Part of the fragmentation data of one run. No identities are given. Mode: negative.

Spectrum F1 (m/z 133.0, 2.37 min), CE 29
major	132.9
minor	114.9

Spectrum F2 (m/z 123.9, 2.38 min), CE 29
major	61.7,79.8
moderate	79.1,103.9,105.0,123.8

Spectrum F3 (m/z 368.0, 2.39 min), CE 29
major	349.9
minor	179.0

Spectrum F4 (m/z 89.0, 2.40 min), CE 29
major	88.7
minor	80.0

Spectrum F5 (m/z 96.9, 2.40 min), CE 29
major	96.7
minor	52.6

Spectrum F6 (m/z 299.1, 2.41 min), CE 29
major	112.7,118.9,142.9,160.9,179.0
moderate	88.7,100.9,130.9,148.8
minor	86.7,106.5,114.9,124.9,282.1,283.0

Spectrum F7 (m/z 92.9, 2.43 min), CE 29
major	92.7
minor	60.0,90.1

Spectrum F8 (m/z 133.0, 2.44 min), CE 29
major	133.0
minor	88.9,114.1,114.9

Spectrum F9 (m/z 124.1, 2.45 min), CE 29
major	61.8,79.9
moderate	79.3,104.9,123.9
minor	59.8,61.1,92.8,104.0

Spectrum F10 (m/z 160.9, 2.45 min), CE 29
major	116.8
moderate	88.9,96.9,100.8,112.7,131.0,132.8,143.0,160.9
minor	58.8,70.8,72.2,72.9,82.8,84.7,98.8,114.6,116.1,129.9,146.8,147.9

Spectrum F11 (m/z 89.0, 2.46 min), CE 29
major	88.7
minor	59.1,75.9

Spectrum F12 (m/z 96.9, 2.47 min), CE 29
major	96.7
minor	52.7,94.9

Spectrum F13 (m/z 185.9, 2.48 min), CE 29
major	124.0,125.0,140.9,165.9,166.8,168.0
moderate	90.9,91.8,92.7,115.9,116.9,122.0,122.9,135.0,141.9,145.9,146.8,147.9,155.0,186.0
minor	71.8,72.8,88.9,89.7,102.9,104.0,111.8,114.9,121.1,135.8,143.3,148.9,154.0,156.0,158.0,171.9

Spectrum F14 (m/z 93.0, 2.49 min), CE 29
major	92.8
minor	60.7

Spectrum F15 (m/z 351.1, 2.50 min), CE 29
major	249.1
moderate	112.8,333.2
minor	174.9,231.0,250.1,267.0,334.2

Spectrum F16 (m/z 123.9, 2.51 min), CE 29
major	61.8,79.6,123.9
moderate	104.8
minor	59.8,78.7,91.8,103.8

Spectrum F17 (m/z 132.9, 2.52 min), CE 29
major	133.0
minor	88.9,114.9

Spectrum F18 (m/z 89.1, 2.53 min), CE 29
major	88.8
minor	71.0,75.9

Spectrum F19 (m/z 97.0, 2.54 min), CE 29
major	96.6
minor	52.7

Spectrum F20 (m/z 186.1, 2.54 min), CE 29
major	125.0,141.0,146.9,147.8,166.9,167.9
moderate	90.8,91.7,92.7,115.9,122.0,123.1,124.0,141.9,143.0,145.9,149.0,154.9,165.3,166.0,186.2
minor	87.9,88.9,89.8,93.9,103.9,110.9,112.9,117.0,134.9,135.9,140.1,153.8,156.0,156.9,169.0

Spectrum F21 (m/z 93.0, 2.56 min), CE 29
major	92.8
minor	73.9

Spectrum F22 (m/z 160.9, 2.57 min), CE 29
major	116.7
moderate	72.8,88.8,96.8,100.8,112.9,130.8,132.8,160.9
minor	58.7,84.9,86.8,114.6,128.7,129.9,142.9,146.9

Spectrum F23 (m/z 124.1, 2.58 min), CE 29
major	61.8,79.7,123.9
moderate	104.9
minor	103.9

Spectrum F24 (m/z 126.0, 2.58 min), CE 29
major	126.0
moderate	125.0

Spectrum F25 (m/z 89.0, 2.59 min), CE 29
major	88.7
minor	59.0,61.0,75.9

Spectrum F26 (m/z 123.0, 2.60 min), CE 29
major	122.8
minor	59.1,77.9,79.0,87.9,93.9,104.9

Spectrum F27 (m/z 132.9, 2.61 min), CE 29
major	133.0
minor	114.8

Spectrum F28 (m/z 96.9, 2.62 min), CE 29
major	96.7
minor	52.7

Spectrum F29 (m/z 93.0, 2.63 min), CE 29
major	92.8
minor	72.0

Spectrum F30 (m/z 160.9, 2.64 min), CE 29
major	116.7
moderate	72.7,112.8,131.0,132.9,143.0,161.1
minor	58.8,82.9,84.9,88.9,96.9,98.8,100.7,114.8,130.3,132.1,142.2,146.9

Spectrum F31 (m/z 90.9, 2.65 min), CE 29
major	90.7
minor	89.0

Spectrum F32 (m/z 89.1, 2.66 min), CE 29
major	88.8
moderate	87.9

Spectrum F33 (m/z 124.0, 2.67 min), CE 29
major	61.7,79.9,123.9
moderate	79.3
minor	59.9,90.8,91.7,92.7,103.9,104.8

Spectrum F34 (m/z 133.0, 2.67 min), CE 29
major	133.0
minor	88.9,114.7

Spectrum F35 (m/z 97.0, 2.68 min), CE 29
major	96.6
minor	52.7,83.9

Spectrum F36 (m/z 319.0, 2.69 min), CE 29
major	137.9,181.9,183.9
moderate	183.1,275.0
minor	122.9,140.0,247.0,257.1,301.2

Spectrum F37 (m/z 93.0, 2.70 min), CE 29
major	92.8
minor	73.9

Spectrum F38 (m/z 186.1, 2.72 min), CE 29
major	124.0,124.9,141.0,146.9,147.9,166.0,166.9,168.0
moderate	91.0,91.7,92.7,114.8,115.9,116.8,121.9,123.0,134.9,135.9,140.1,149.0,155.0,169.0
minor	88.9,90.0,104.0,110.9,111.5,113.2,142.0,143.0,145.1,146.0,156.0,156.9,164.9,171.0

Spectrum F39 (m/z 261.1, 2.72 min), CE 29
major	125.0,187.0
moderate	169.0
minor	188.0

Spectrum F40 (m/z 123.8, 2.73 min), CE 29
major	61.7,79.5
moderate	123.8
minor	59.7,91.7,104.7,105.9

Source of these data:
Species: Nicotiana tabacum
Preparation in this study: Lyophilized leaf (6 mg) extracted in methanol with recovery standards on a MicroLab STAR system; split for LC and GC. LC-MS on Thermo LTQ in positive and negative ion modes.
Material: leaf
Method: LC-MS negative ion mode, Thermo LTQ
Strain: White Burley
Dataset: M-CMV infected Nicotiana tabacum
